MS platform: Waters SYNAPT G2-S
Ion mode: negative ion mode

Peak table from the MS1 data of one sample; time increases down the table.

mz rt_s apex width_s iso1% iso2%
311.224 508 2.9e2 12 - -
595.291 509 1.5e3 67 - -
361.201 509 7.0e2 7 26 -
456.090 509 6.5e2 16 41 21
255.234 509 5.7e2 7 - -
438.959 509 3.1e2 9 - -
263.129 510 9.2e2 6 - -
285.244 510 5.9e2 3 - -
394.141 510 5.2e2 6 - -
500.226 511 1.2e3 10 - -
423.170 511 4.3e2 12 - -
670.406 512 1.1e3 3 - -
330.175 512 9.1e2 14 - -
671.420 512 5.4e2 5 - -
374.169 512 5.0e2 34 - -
409.145 512 2.9e2 20 - -
271.228 513 1.7e3 7 - -
313.238 513 1.5e3 4 - -
596.291 513 4.3e2 3 - -
379.213 513 3.9e2 13 - -
430.299 513 2.8e2 5 - -
297.244 514 4.3e3 4 18 -
499.221 514 1.5e3 32 - -
371.245 514 9.6e2 4 - -
269.212 514 8.3e2 18 - -
315.255 514 8.3e2 10 - -
794.407 514 8.2e2 49 38 -
343.250 514 5.1e2 6 - -
533.234 514 3.8e2 12 - -
791.401 514 3.3e2 9 - -
500.228 515 1.4e3 18 46 -
335.183 515 2.9e2 20 - -
255.233 516 2.5e3 5 - -
112.985 516 1.1e3 6 - -
532.301 516 5.0e2 7 - -
531.302 516 3.7e2 18 - -
955.456 518 1.8e3 49 49 -
501.231 518 4.2e2 6 - -
431.245 520 5.4e2 9 - -
596.289 520 4.2e2 10 - -
439.162 520 3.4e2 17 - -
377.196 521 3.2e2 12 - -
596.296 522 6.0e2 10 - -
443.156 522 5.7e2 8 - -
375.185 522 5.3e2 14 - -
369.140 522 4.8e2 4 - -
478.296 523 3.4e3 4 32 -
415.250 523 4.6e2 3 - -
281.248 523 3.8e2 5 - -
507.330 524 2.1e3 4 - -
634.337 524 9.4e2 3 - -
957.465 524 4.2e2 26 - -
451.206 524 2.9e2 12 - -
506.325 525 2.2e3 7 - -
529.303 525 9.2e2 3 - -
250.145 526 3.2e3 6 - -
345.171 526 1.3e3 10 24 -
271.229 526 7.1e2 8 - -
395.154 527 3.8e3 5 23 -
311.203 527 7.6e2 4 - -
363.216 527 5.4e2 6 - -
295.228 529 5.1e3 7 22 -
374.206 530 6.8e2 7 - -
957.456 531 3.1e2 15 - -
462.300 532 1.1e3 3 - -
251.130 532 6.0e2 9 - -
717.364 533 9.4e2 6 45 -
552.369 534 1.7e3 4 - -
492.346 534 1.4e3 4 - -
429.268 534 5.1e2 4 - -
264.160 534 3.9e2 8 - -
571.290 535 1.1e3 18 28 -
399.184 535 8.9e2 9 32 -
367.247 535 6.8e2 4 - -
249.150 536 8.5e2 9 - -
339.201 536 3.2e2 9 - -
269.213 537 5.9e2 4 - -
429.229 537 3.0e2 4 - -
278.116 538 2.0e3 5 - -
610.374 541 1.9e3 6 46 -
325.112 541 1.8e3 5 18 -
369.145 541 1.6e3 16 23 -
550.352 541 4.1e2 4 - -
397.169 542 1.2e3 4 - -
387.219 542 1.0e3 7 - -
171.946 542 3.9e2 36 - -
313.111 543 1.4e3 4 19 -
359.188 543 5.4e2 9 - -
193.087 543 4.9e2 5 - -
505.303 544 9.8e2 4 - -
461.255 544 4.0e2 3 - -
425.164 544 3.8e2 5 - -
309.148 545 4.1e2 6 - -
953.432 545 3.9e2 12 - -
385.121 545 3.4e2 19 - -
429.265 547 3.7e3 5 - -
297.244 547 3.4e3 4 18 -
397.170 547 1.5e3 4 - -
269.211 547 8.2e2 4 - -
398.171 547 6.7e2 3 - -
